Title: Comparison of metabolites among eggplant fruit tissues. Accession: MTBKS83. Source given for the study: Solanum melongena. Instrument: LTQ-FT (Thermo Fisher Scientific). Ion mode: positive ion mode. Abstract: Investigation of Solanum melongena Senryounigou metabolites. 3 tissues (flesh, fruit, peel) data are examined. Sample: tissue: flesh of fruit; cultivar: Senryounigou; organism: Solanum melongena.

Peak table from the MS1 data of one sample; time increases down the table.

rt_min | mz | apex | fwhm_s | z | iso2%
29.23 | 810.483 | 9.1e2 | 44 | - | -
29.23 | 609.320 | 9.0e2 | 58 | - | -
29.23 | 1139.563 | 7.4e2 | 47 | - | -
29.23 | 811.328 | 7.3e2 | 39 | - | -
29.23 | 469.363 | 5.9e2 | 39 | - | -
29.27 | 810.394 | 2.1e3 | 44 | 1 | -
29.27 | 706.364 | 1.6e3 | 23 | - | -
29.27 | 382.030 | 1.2e3 | 68 | - | -
29.27 | 304.647 | 9.1e2 | 55 | - | -
29.27 | 379.049 | 6.7e2 | 26 | - | -
29.32 | 671.329 | 9.4e2 | 16 | - | -
29.32 | 308.000 | 9.3e2 | 26 | - | -
29.36 | 378.021 | 2.0e3 | 534 | - | -
29.36 | 1140.703 | 1.1e3 | 106 | - | -
29.36 | 1103.752 | 9.3e2 | 31 | - | -
29.36 | 610.270 | 8.6e2 | 78 | - | -
29.36 | 378.006 | 4.5e2 | 16 | - | -
29.40 | 653.318 | 1.5e3 | 26 | - | -
29.40 | 1134.747 | 1.5e3 | 73 | - | -
29.40 | 612.209 | 6.0e2 | 13 | - | -
29.45 | 1123.704 | 2.4e3 | 21 | 1 | -
29.45 | 1146.757 | 2.2e3 | 83 | - | -
29.45 | 262.187 | 7.5e2 | 21 | - | -
29.45 | 1139.477 | 7.3e2 | 21 | - | -
29.49 | 524.364 | 2.4e3 | 39 | - | -
29.49 | 378.016 | 2.2e3 | 63 | - | -
29.49 | 1133.710 | 7.9e2 | 50 | - | -
29.49 | 1132.613 | 6.5e2 | 32 | - | -
29.54 | 376.019 | 2.1e3 | 37 | - | -
29.54 | 405.448 | 8.9e2 | 92 | - | -
29.54 | 524.401 | 7.3e2 | 34 | - | -
29.54 | 380.012 | 5.4e2 | 32 | - | -
29.58 | 625.291 | 7.7e2 | 52 | - | -
29.62 | 266.232 | 2.3e3 | 55 | - | -
29.62 | 1494.829 | 1.4e3 | 42 | - | -
29.62 | 1132.702 | 8.7e2 | 24 | - | -
29.67 | 1104.713 | 1.2e3 | 89 | - | -
29.71 | 810.395 | 1.6e3 | 93 | - | -
29.71 | 405.197 | 1.1e3 | 130 | - | -
29.71 | 694.311 | 9.5e2 | 18 | - | -
